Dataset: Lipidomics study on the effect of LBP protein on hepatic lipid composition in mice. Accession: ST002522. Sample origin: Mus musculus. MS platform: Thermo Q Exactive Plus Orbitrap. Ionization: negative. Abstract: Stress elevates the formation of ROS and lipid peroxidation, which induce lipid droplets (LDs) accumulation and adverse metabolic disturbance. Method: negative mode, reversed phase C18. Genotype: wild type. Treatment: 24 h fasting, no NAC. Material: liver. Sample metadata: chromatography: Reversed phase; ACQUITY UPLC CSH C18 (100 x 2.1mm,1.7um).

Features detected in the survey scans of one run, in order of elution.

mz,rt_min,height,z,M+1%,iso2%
795.2749,2.19,9.5e5,1,49,-
489.2782,2.19,4.6e5,-,-,-
1452.9256,2.19,4.1e5,-,-,-
630.3286,2.19,3.1e5,-,-,-
448.2866,2.19,2.6e5,-,-,-
243.1960,2.19,1.5e5,-,-,-
578.2202,2.21,9.9e5,-,-,-
568.3269,2.21,2.2e5,-,-,-
384.2573,2.24,8.0e5,1,28,-
375.1267,2.24,6.6e5,-,-,-
478.1046,2.24,3.9e5,-,-,-
953.5615,2.24,3.8e5,1,53,-
656.3206,2.24,1.5e5,-,-,-
285.2070,2.24,1.3e5,-,-,-
705.4909,2.26,1.4e6,1,50,15
546.2817,2.26,1.3e6,1,34,-
478.2614,2.26,8.2e5,-,-,-
722.3634,2.26,7.1e5,1,42,-
524.3359,2.26,4.1e5,-,-,-
729.4921,2.26,3.0e5,-,-,-
594.3422,2.26,2.4e5,-,-,-
450.1944,2.26,2.1e5,-,-,-
490.2806,2.26,1.7e5,-,-,-
395.1538,2.26,1.5e5,-,-,-
319.2277,2.28,1.4e6,1,17,-
704.4948,2.28,3.9e5,-,-,-
987.6430,2.28,3.4e5,1,56,-
979.5777,2.28,3.1e5,-,-,-
378.1508,2.28,2.5e5,-,-,-
681.2968,2.28,2.3e5,-,-,-
961.6274,2.28,2.2e5,-,-,-
496.3039,2.28,2.0e5,-,-,-
562.2550,2.28,1.2e5,-,-,-
526.3513,2.30,1.2e6,1,31,-
424.2858,2.30,4.5e5,1,37,-
321.2435,2.30,3.0e5,-,-,-
608.2528,2.30,2.3e5,-,-,-
568.2677,2.30,2.2e5,-,-,-
395.3276,2.30,9.3e4,-,-,-
681.4918,2.33,1.1e6,1,40,-
494.3258,2.33,4.1e5,-,-,-
420.3021,2.33,2.2e5,-,-,-
915.5857,2.33,1.9e5,-,-,-
425.1425,2.35,5.4e5,1,36,-
655.4219,2.35,4.7e5,1,47,-
701.4269,2.35,3.0e5,1,52,-
508.3034,2.35,2.4e5,-,-,-
680.4944,2.35,2.0e5,-,-,-
279.2328,2.35,1.8e5,-,-,-
622.3350,2.35,1.7e5,-,-,-
450.2907,2.35,1.4e5,-,-,-
897.5966,2.35,8.7e4,-,-,-
656.4954,2.37,1.0e6,-,-,-
325.2171,2.37,6.6e5,1,23,-
598.3363,2.37,1.9e5,-,-,-
363.2158,2.37,1.9e5,-,-,-
427.2673,2.37,1.7e5,-,-,-
582.2361,2.37,1.2e5,-,-,-
303.2328,2.37,1.2e5,-,-,-
714.4175,2.37,1.1e5,-,-,-
691.3989,2.37,1.0e5,-,-,-
351.1268,2.39,1.4e6,1,20,-
419.2999,2.39,1.1e6,-,-,-
498.1929,2.39,3.5e5,1,38,-
504.2720,2.39,3.2e5,-,-,-
614.2698,2.39,2.4e5,-,-,-
537.3250,2.39,2.2e5,-,-,-
806.4649,2.39,2.2e5,1,62,-
437.2714,2.39,1.7e5,-,-,-
469.1892,2.39,1.4e5,-,-,-
531.1496,2.39,1.1e5,-,-,-
919.5797,2.39,1.1e5,-,-,-
314.2415,2.39,9.6e4,-,-,-
708.5090,2.39,9.5e4,-,-,-
552.3673,2.41,1.0e6,1,28,-
580.3627,2.41,5.8e5,1,26,-
399.2751,2.41,4.7e5,-,-,-
389.2460,2.41,4.2e5,1,28,32
633.4913,2.41,3.9e5,1,49,-
414.3015,2.41,3.3e5,-,-,-
739.5338,2.41,3.0e5,1,55,-
396.1244,2.41,2.7e5,1,40,-
765.5477,2.41,2.5e5,-,-,-
236.1051,2.41,2.0e5,-,-,-
526.2891,2.41,1.8e5,-,-,-
588.2536,2.41,1.6e5,-,-,-
522.3204,2.41,1.5e5,-,-,-
451.1999,2.41,1.4e5,-,-,-
571.3301,2.41,1.3e5,-,-,-
676.3061,2.41,1.2e5,-,-,-
407.2803,2.41,1.1e5,-,-,-
380.1295,2.41,1.1e5,-,-,-
409.2755,2.41,1.1e5,-,-,-
498.2898,2.41,1.0e5,-,-,-
562.3154,2.41,9.8e4,-,-,-
682.2566,2.41,9.4e4,-,-,-
426.3016,2.43,1.4e6,1,29,10
364.2857,2.43,1.1e6,1,24,-
714.5368,2.43,9.3e5,-,-,-
460.2893,2.43,6.7e5,1,29,-
821.5542,2.43,3.8e5,1,43,-
779.5509,2.43,2.9e5,-,-,-
388.2857,2.43,2.8e5,1,30,-
754.4117,2.43,2.6e5,-,-,-
652.3445,2.43,2.3e5,1,48,47
763.5332,2.43,2.2e5,-,-,-
461.2731,2.43,2.2e5,-,-,-
723.5354,2.43,2.0e5,-,-,-
563.3454,2.43,1.9e5,-,-,-
372.2576,2.43,1.7e5,-,-,-
683.5035,2.43,1.6e5,-,-,-
339.2149,2.43,1.5e5,-,-,-
655.4949,2.43,1.5e5,-,-,-
632.4949,2.43,1.4e5,-,-,-
341.2696,2.43,1.2e5,-,-,-
325.1841,2.43,1.0e5,-,-,-
602.2695,2.43,9.7e4,-,-,-
538.3147,2.43,9.3e4,-,-,-
495.2511,2.43,9.2e4,-,-,-
783.5212,2.46,5.7e5,1,52,14
534.2812,2.46,4.6e5,1,26,-
438.2999,2.46,3.4e5,-,-,-
376.2858,2.46,3.3e5,1,28,-
772.4582,2.46,3.1e5,1,63,-
251.2015,2.46,2.6e5,-,-,-
510.1980,2.46,1.4e5,-,-,-
508.2133,2.46,1.4e5,-,-,-
269.2486,2.46,1.3e5,-,-,-
644.3941,2.46,1.0e5,-,-,-
436.1117,2.46,8.4e4,-,-,-
446.1400,2.48,9.6e5,1,34,-
390.3014,2.48,5.2e5,1,27,-
488.1501,2.48,4.7e5,1,34,-
399.1480,2.48,3.8e5,1,25,-
686.3644,2.48,3.2e5,1,48,-
380.2419,2.48,2.5e5,-,-,-
453.2665,2.48,1.7e5,-,-,-
449.1477,2.48,1.6e5,-,-,-
885.5837,2.48,1.4e5,-,-,-
451.1437,2.48,9.1e4,-,-,-
279.0388,2.48,8.8e4,-,-,-
702.3596,2.50,7.8e5,1,57,16
417.1375,2.50,2.5e5,-,-,-
369.2047,2.50,2.0e5,-,-,-
694.4307,2.50,1.2e5,-,-,-
417.2863,2.50,1.1e5,-,-,-
530.2856,2.50,9.1e4,-,-,-
430.1449,2.52,1.7e5,-,-,-
475.3048,2.54,1.3e6,1,19,-
495.3139,2.54,1.4e5,-,-,-
310.9308,2.54,1.3e5,-,-,-
632.3194,2.54,1.1e5,-,-,-
723.3354,2.54,8.9e4,-,-,-
912.2984,2.54,8.7e4,-,-,-
492.3096,2.56,1.1e6,1,26,-
659.5071,2.56,9.4e5,1,37,9
678.3598,2.56,9.4e5,1,49,16
489.3078,2.56,7.2e5,1,30,-
352.2858,2.56,5.4e5,1,26,-
800.5141,2.56,3.9e5,1,52,-
609.3584,2.56,3.1e5,1,33,-
464.3155,2.56,2.2e5,-,-,-
752.3161,2.56,2.1e5,1,35,-
774.4984,2.56,2.0e5,1,48,-
289.0677,2.56,1.8e5,-,-,-
397.3437,2.56,1.6e5,1,27,-
542.2889,2.56,1.5e5,1,39,-
242.9432,2.56,1.5e5,-,-,-
782.5243,2.56,1.2e5,-,-,-
798.3213,2.56,1.1e5,1,58,-
507.3097,2.56,1.1e5,-,-,-
390.8709,2.56,1.1e5,-,-,-
397.1678,2.56,1.1e5,-,-,-
798.4984,2.56,1.0e5,-,-,-
481.2938,2.56,9.2e4,-,-,-
446.9056,2.56,9.1e4,-,-,-
709.5228,2.56,9.0e4,-,-,-
546.1485,2.56,9.0e4,-,-,-
420.1163,2.56,9.0e4,-,-,-
479.1914,2.56,8.6e4,-,-,-
400.2858,2.59,1.5e6,1,30,-
402.3014,2.59,1.3e6,1,28,-
265.1478,2.59,6.6e5,1,14,-
347.2590,2.59,4.5e5,1,22,-
662.3651,2.59,3.7e5,1,48,-
805.5652,2.59,1.7e5,1,54,-
420.3233,2.59,1.1e5,-,-,-
396.1607,2.59,1.1e5,-,-,-
248.9604,2.59,1.0e5,-,-,-
451.2857,2.61,8.3e5,-,-,-
375.1480,2.61,4.4e5,-,-,-
365.2309,2.61,4.1e5,1,23,-
396.1160,2.61,3.0e5,-,-,-
406.2574,2.61,2.7e5,-,-,-
658.5118,2.61,1.6e5,-,-,-
475.3427,2.61,1.4e5,-,-,-
378.9183,2.61,1.4e5,-,-,-
386.2369,2.61,1.3e5,-,-,-
352.1709,2.61,1.3e5,-,-,-
304.9139,2.61,1.2e5,-,-,-
